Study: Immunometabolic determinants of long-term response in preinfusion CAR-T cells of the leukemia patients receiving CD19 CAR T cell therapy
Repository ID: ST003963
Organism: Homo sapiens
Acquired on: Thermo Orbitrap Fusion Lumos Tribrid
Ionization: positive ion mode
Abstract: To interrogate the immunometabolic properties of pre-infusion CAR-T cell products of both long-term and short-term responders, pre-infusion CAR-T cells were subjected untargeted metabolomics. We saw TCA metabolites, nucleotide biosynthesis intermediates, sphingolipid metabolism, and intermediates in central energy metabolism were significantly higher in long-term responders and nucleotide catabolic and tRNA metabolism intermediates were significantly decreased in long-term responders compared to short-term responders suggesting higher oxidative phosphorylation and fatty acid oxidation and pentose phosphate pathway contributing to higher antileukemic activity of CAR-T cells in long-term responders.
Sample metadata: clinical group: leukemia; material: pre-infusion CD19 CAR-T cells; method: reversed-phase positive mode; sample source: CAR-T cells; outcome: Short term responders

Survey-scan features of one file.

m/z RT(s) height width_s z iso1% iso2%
199.080 253 3.5e5 2 - - -
267.090 253 3.4e5 3 - - -
249.080 253 3.2e5 5 - - -
165.074 253 3.1e5 3 - - -
575.153 253 2.5e5 2 - - -
251.096 253 2.4e5 4 - - -
153.074 253 2.1e5 3 - - -
149.079 253 1.9e5 3 - - -
233.085 253 1.9e5 5 - - -
215.074 253 1.8e5 3 - - -
124.047 253 1.7e5 3 - - -
191.090 253 1.6e5 3 - - -
189.072 253 1.4e6 2 - - -
182.077 253 1.8e5 3 - - -
217.090 253 1.6e5 3 - - -
127.039 254 3.6e5 13 - - -
127.087 254 6.3e5 6 - - -
140.082 254 5.1e5 32 - - -
125.036 254 5.1e5 3 - - -
136.076 254 2.7e5 27 - - -
129.102 255 4.6e5 7 - - -
217.105 255 6.0e5 3 - - -
115.087 255 5.9e5 58 - - -
113.107 255 5.8e5 3 - - -
187.108 255 3.9e5 43 - - -
240.181 255 3.6e5 2 - - -
201.123 255 3.3e5 43 - - -
141.066 256 6.2e5 36 - - -
124.059 256 1.7e5 25 - - -
113.964 257 1.2e6 11 - - -
173.128 257 6.9e5 47 - - -
124.039 257 5.8e5 41 - - -
136.112 257 5.3e5 2 - - -
125.071 257 3.8e5 218 - - -
178.123 257 3.1e5 4 - - -
191.163 257 1.2e6 3 1 8 -
113.071 257 4.7e5 49 - - -
185.092 257 4.5e5 51 - - -
231.084 257 3.2e5 3 - - -
663.688 257 2.1e5 3 3 101 -
171.113 257 1.6e5 27 - - -
220.118 258 5.4e5 3 - - -
242.100 258 1.8e5 3 - - -
136.112 258 1.1e6 4 1 11 -
623.193 259 1.6e6 4 2 50 -
996.704 259 1.6e6 3 1 16 -
711.934 259 1.4e6 3 1 35 -
623.569 259 1.3e6 3 - - -
996.905 259 1.3e6 3 - - -
712.793 259 1.1e6 3 - - -
830.421 259 8.0e5 3 - - -
623.820 259 4.3e5 3 - - -
623.945 259 2.5e5 3 - - -
474.173 259 1.7e5 3 - - -
1245.628 259 1.1e6 3 1 24 -
996.504 259 1.1e6 3 1 38 -
997.105 259 9.1e5 3 - - -
1246.128 259 7.9e5 3 - - -
1245.377 259 7.5e5 3 2 120 -
623.068 259 5.4e5 3 - - -
997.305 259 5.4e5 3 - - -
996.304 259 4.1e5 3 - - -
1245.126 259 3.2e5 3 - - -
718.510 259 2.1e5 3 - - -
1251.122 259 1.7e5 3 - - -
113.107 260 5.1e5 20 - - -
717.937 260 4.8e5 2 - - -
718.080 260 3.9e5 3 - - -
718.367 260 2.8e5 5 - - -
222.149 260 2.5e5 4 - - -
837.759 260 2.4e5 4 - - -
628.322 260 2.4e5 3 - - -
628.572 260 2.1e5 2 - - -
1255.884 260 1.7e5 2 - - -
633.575 260 1.7e5 5 - - -
723.798 260 1.6e5 6 - - -
838.094 260 1.6e5 4 - - -
197.103 260 3.7e5 21 - - -
837.593 260 3.3e5 3 - - -
718.224 260 3.0e5 4 - - -
717.794 260 1.7e5 3 - - -
115.086 261 4.9e5 30 - - -
179.089 262 1.6e5 3 - - -
208.190 262 5.4e5 3 - - -
695.349 262 4.5e5 3 2 47 -
708.941 262 3.4e5 3 - - -
556.481 262 3.3e5 3 - - -
695.098 262 3.2e5 3 2 106 -
619.697 262 3.2e5 7 - - -
556.280 262 2.7e5 4 - - -
990.909 262 1.6e5 4 - - -
708.368 263 1.5e6 3 - - -
708.511 263 1.3e6 3 - - -
826.261 263 1.2e6 3 - - -
708.225 263 1.1e6 3 - - -
619.948 263 9.6e5 3 - - -
708.655 263 9.5e5 3 - - -
826.595 263 7.8e5 3 - - -
826.094 263 7.8e5 3 3 129 -
619.823 263 7.0e5 3 2 72 -
708.798 263 6.6e5 3 - - -
620.199 263 5.9e5 3 - - -
125.036 263 5.9e5 15 - - -
991.311 263 5.0e5 3 - - -
991.512 263 4.7e5 3 - - -
825.927 263 4.0e5 3 1 83 -
1238.886 263 3.4e5 3 - - -
620.449 263 2.9e5 2 - - -
298.097 263 2.8e5 2 - - -
991.713 263 2.7e5 6 - - -
1239.387 263 2.4e5 3 - - -
1238.635 263 2.1e5 4 2 150 -
551.177 263 2.0e5 3 - - -
991.913 263 1.8e5 3 - - -
620.073 263 8.4e5 3 - - -
708.081 263 4.1e5 3 1 49 -
991.111 263 2.7e5 5 1 53 -
714.227 263 1.9e5 4 - - -
124.087 264 7.5e5 24 - - -
179.093 264 2.5e5 18 - - -
180.102 264 1.7e5 8 - - -
1247.123 265 6.9e5 4 2 88 -
695.216 265 5.2e5 3 - - -
694.930 265 4.7e5 3 - - -
707.645 265 4.2e5 3 - - -
625.319 265 3.4e5 3 - - -
694.787 265 3.3e5 3 - - -
825.418 265 2.5e5 3 - - -
997.902 265 2.1e5 4 - - -
619.444 265 2.0e5 3 - - -
202.108 265 1.7e5 11 - - -
810.582 265 1.6e5 3 - - -
621.945 266 1.4e6 3 - - -
239.149 266 1.2e6 4 1 13 -
1001.910 266 6.6e5 3 - - -
619.194 266 4.8e5 2 - - -
1252.381 266 3.6e5 4 2 77 -
707.933 266 3.4e5 3 - - -
619.069 266 2.7e5 3 2 111 -
714.507 266 2.5e5 5 - - -
256.176 266 2.0e5 3 - - -
1255.109 266 2.0e5 3 - - -
458.225 266 2.0e5 3 - - -
703.504 266 1.9e5 3 - - -
261.131 266 1.8e5 4 - - -
703.792 266 1.8e5 8 - - -
834.759 266 1.2e6 3 3 171 -
626.572 266 1.1e6 3 - - -
1241.127 266 1.1e6 4 - - -
716.224 266 1.1e6 3 - - -
715.508 266 1.1e6 3 1 45 -
626.322 266 9.5e5 3 2 65 -
626.447 266 9.5e5 3 - - -
716.367 266 9.0e5 2 - - -
626.697 266 7.4e5 3 - - -
1001.709 266 7.3e5 3 - - -
695.073 266 7.0e5 3 - - -
1251.883 266 5.6e5 3 1 49 -
1002.109 266 5.5e5 4 - - -
721.656 266 5.3e5 2 - - -
1246.874 266 3.9e5 5 2 180 -
1251.631 266 3.5e5 5 2 152 -
626.948 266 3.3e5 3 - - -
715.361 266 3.3e5 3 - - -
721.943 266 3.2e5 3 - - -
1002.309 266 2.9e5 3 - - -
722.085 266 2.8e5 5 - - -
1001.306 266 2.8e5 6 - - -
626.196 266 2.5e5 3 - - -
699.644 266 2.5e5 3 - - -
714.648 266 2.4e5 4 - - -
703.647 266 2.4e5 6 - - -
997.702 266 2.2e5 3 - - -
1251.376 266 2.2e5 6 - - -
1258.121 266 2.0e5 2 - - -
612.183 266 1.9e5 9 - - -
628.572 266 1.9e5 3 - - -
722.227 266 1.9e5 5 - - -
825.586 266 1.9e5 3 - - -
1254.860 266 1.8e5 3 2 105 -
703.220 266 1.8e5 3 - - -
720.223 266 1.7e5 5 - - -
834.590 267 4.7e5 5 - - -
1001.508 267 4.5e5 4 - - -
125.986 267 3.2e5 15 - - -
631.450 267 2.7e5 3 - - -
721.512 267 2.6e5 5 - - -
253.128 267 2.1e5 3 - - -
841.762 267 1.6e5 3 3 148 -
143.997 267 1.6e5 14 - - -
841.593 268 3.1e5 5 3 101 -
631.700 268 1.9e5 3 - - -
275.110 268 1.8e5 5 - - -
721.365 268 1.8e5 5 - - -
988.715 269 1.2e6 3 - - -
987.712 269 7.6e5 3 - - -
549.512 269 7.4e5 3 - - -
1234.387 269 5.5e5 3 - - -
178.284 269 5.4e5 2 - - -
618.575 269 5.1e5 3 - - -
1240.634 269 3.5e5 3 - - -
1245.883 269 2.7e5 3 - - -
1240.885 269 2.4e5 3 - - -
787.373 269 2.1e5 5 - - -
824.598 269 1.7e5 3 - - -
1234.638 270 1.4e6 3 2 133 -
706.656 270 1.4e6 4 - - -
823.262 270 1.4e6 3 1 83 -
618.450 270 1.0e6 3 - - -
495.189 270 8.8e5 3 - - -
623.077 270 7.1e5 3 - - -
549.289 270 5.1e5 3 3 77 -
1240.384 270 4.5e5 3 - - -
238.076 270 3.4e5 5 - - -
996.317 270 2.8e5 4 - - -
996.716 270 2.6e5 3 - - -
996.115 270 2.3e5 4 - - -
787.230 270 2.0e5 4 - - -
213.064 270 2.0e5 4 - - -
252.002 270 1.9e5 5 - - -
996.916 270 1.8e5 4 - - -
594.107 270 1.8e5 3 - - -
327.133 270 1.0e6 3 1 13 -
711.943 270 7.3e5 4 - - -
106.076 270 7.2e5 3 - - -
359.083 270 6.3e5 3 - - -
712.228 270 5.9e5 4 - - -
549.400 270 5.8e5 4 3 74 -
623.202 270 4.9e5 4 - - -
223.049 270 4.1e5 5 - - -
232.059 270 4.0e5 7 - - -
712.372 270 3.2e5 3 - - -
342.107 270 3.0e5 3 - - -
367.091 270 2.8e5 3 - - -
328.118 270 2.7e5 3 - - -
137.046 270 2.6e5 5 - - -
593.907 270 2.6e5 3 - - -
623.576 270 2.5e5 4 - - -
215.060 270 2.2e5 5 - - -
172.059 270 2.1e5 4 - - -
241.060 270 1.9e5 4 - - -
1244.889 270 1.7e5 4 2 90 -
250.032 270 1.6e5 3 - - -
140.070 270 1.6e5 19 - - -
918.434 270 1.6e5 3 - - -
197.049 271 1.2e6 4 - - -
205.097 271 9.0e5 3 1 16 -
135.075 271 8.9e5 3 - - -
712.086 271 8.9e5 3 - - -
117.064 271 7.3e5 3 - - -
622.951 271 7.2e5 3 2 40 -
830.432 271 5.3e5 3 3 94 -
153.085 271 3.9e5 3 - - -
711.655 271 3.7e5 3 - - -
830.266 271 3.6e5 5 3 150 -
131.081 271 3.5e5 30 - - -
623.327 271 3.1e5 4 - - -
351.103 271 2.9e5 4 - - -
365.092 271 2.9e5 5 - - -
549.177 271 2.6e5 5 - - -
832.924 271 2.6e5 7 - - -
622.826 271 2.4e5 3 - - -
216.081 271 1.9e5 6 - - -
714.078 271 1.9e5 5 - - -
348.124 271 1.9e5 3 - - -
146.060 271 1.8e5 2 - - -
381.065 271 1.7e5 5 - - -
830.095 271 1.6e5 5 - - -
711.800 271 5.1e5 4 - - -
713.936 271 3.4e5 6 - - -
714.223 271 1.7e5 9 - - -
1062.939 272 2.6e5 3 2 121 -
152.107 273 1.7e5 4 - - -
283.175 274 1.4e6 3 1 12 -
300.202 274 1.2e6 3 1 13 -
118.086 274 1.1e6 24 - - -
305.157 274 3.3e5 3 - - -
713.220 275 7.0e5 4 - - -
230.098 275 6.5e5 3 - - -
624.319 275 3.4e5 3 - - -
998.504 275 2.8e5 10 - - -
831.755 275 2.0e5 6 - - -
328.233 275 1.7e5 3 - - -
713.363 275 1.1e6 5 - - -
832.089 275 1.0e6 5 - - -
713.507 275 8.4e5 6 - - -
713.650 275 7.9e5 6 - - -
831.921 275 6.7e5 4 3 110 -
832.423 275 6.2e5 8 - - -
713.793 275 5.3e5 6 - - -
207.113 275 4.1e5 4 - - -
713.077 275 4.0e5 4 - - -
832.757 275 3.2e5 8 - - -
162.111 275 3.2e5 4 - - -
998.103 275 3.1e5 8 1 49 -
1247.627 275 3.1e5 6 - - -
209.113 275 2.7e5 4 - - -
998.905 275 2.6e5 4 - - -
998.705 275 2.4e5 8 - - -
624.193 275 2.3e5 8 2 61 -
998.304 276 5.0e5 3 - - -
832.590 276 4.2e5 9 - - -
624.444 276 2.0e5 5 - - -
624.570 276 1.8e5 6 - - -
314.181 277 2.7e5 3 - - -
489.616 277 2.3e5 3 3 94 -
125.036 278 4.5e5 10 - - -
120.024 278 2.2e5 85 - - -
118.086 280 1.3e6 4 - - -
124.087 280 7.4e5 5 - - -
709.368 280 2.6e5 5 - - -
209.138 280 2.3e5 3 - - -
709.653 280 4.3e5 5 - - -
182.109 280 3.9e5 3 1 15 -
827.595 280 2.9e5 4 3 128 -
709.511 281 4.1e5 5 - - -
620.948 281 2.4e5 3 - - -
136.103 281 1.8e5 3 - - -
827.428 281 2.1e5 4 3 124 -
130.159 282 2.7e5 2 - - -
344.228 282 1.4e6 3 1 16 -
327.201 282 6.4e5 3 1 17 -
168.147 282 2.1e5 3 - - -
227.176 283 4.0e5 5 1 13 -
124.087 285 4.5e5 3 - - -
358.207 285 3.4e5 3 - - -
140.082 285 3.0e5 12 - - -
141.066 286 4.2e5 71 1 10 -
246.170 286 3.9e5 3 - - -
158.003 287 9.8e5 94 - - -
113.107 287 4.0e5 5 - - -
129.066 287 2.7e5 75 - - -
150.091 287 5.2e5 18 - - -
125.036 287 4.3e5 2 - - -
159.113 288 1.4e6 135 - - -
145.035 288 3.0e5 83 - - -
372.187 288 1.9e5 3 - - -
143.040 288 4.4e5 82 - - -
388.254 289 1.3e6 3 1 16 -
125.036 289 4.1e5 3 - - -
371.228 289 3.6e5 3 - - -
174.149 290 5.0e5 5 1 10 -
343.034 290 3.9e5 3 - - -
360.061 290 3.7e5 3 - - -
365.016 290 2.3e5 3 - - -
249.143 291 9.3e5 3 1 11 -
402.233 292 2.9e5 3 1 24 -
125.036 292 4.1e5 3 - - -
432.280 295 9.1e5 3 1 21 -
124.076 295 2.6e5 9 - - -
416.213 295 1.9e5 3 - - -
415.254 295 1.8e5 3 - - -
180.066 296 2.6e5 3 - - -
220.133 296 2.2e5 4 - - -
115.087 297 3.5e5 6 - - -
124.087 298 3.1e5 9 - - -
446.260 298 2.8e5 3 - - -
118.086 299 1.4e6 22 - - -
125.060 299 2.8e5 6 - - -
125.036 299 3.8e5 6 - - -
124.039 300 3.4e5 96 - - -
476.307 301 7.9e5 3 1 22 -
460.239 302 1.6e5 3 - - -
113.107 302 3.8e5 29 - - -
143.997 302 1.7e5 164 - - -
125.986 303 5.2e5 173 - - -
490.286 304 2.3e5 3 - - -
520.333 306 7.4e5 3 1 25 -
504.265 308 2.8e5 3 - - -
216.196 309 4.2e5 5 - - -
736.392 309 2.1e5 3 2 71 -
534.312 309 1.6e5 3 - - -
713.366 310 1.6e5 3 - - -
122.097 311 1.4e6 2 - - -
564.359 311 6.9e5 3 1 29 -
183.102 311 3.2e5 7 - - -
202.216 311 3.1e5 3 - - -
1010.873 311 2.0e5 2 - - -
713.079 311 1.9e5 2 - - -
831.924 311 1.6e5 4 - - -
453.344 311 1.6e5 3 - - -
223.154 311 4.3e5 3 - - -
116.107 311 2.9e5 10 - - -
768.008 311 1.9e5 3 - - -
905.917 312 3.4e5 3 - - -
905.735 312 2.0e5 5 - - -
712.080 313 4.1e5 3 - - -
996.408 313 3.4e5 4 - - -
766.932 313 3.3e5 2 - - -
1107.008 313 3.2e5 3 - - -
906.099 313 3.2e5 2 - - -
996.307 313 1.9e5 3 2 60 -
712.295 313 1.8e5 3 - - -
664.609 313 1.6e5 4 - - -
830.508 313 5.6e5 3 - - -
712.009 313 5.4e5 2 - - -
766.778 313 5.4e5 4 1 18 -
766.854 313 5.2e5 3 - - -
711.937 313 3.7e5 3 - - -
766.623 313 3.7e5 4 - - -
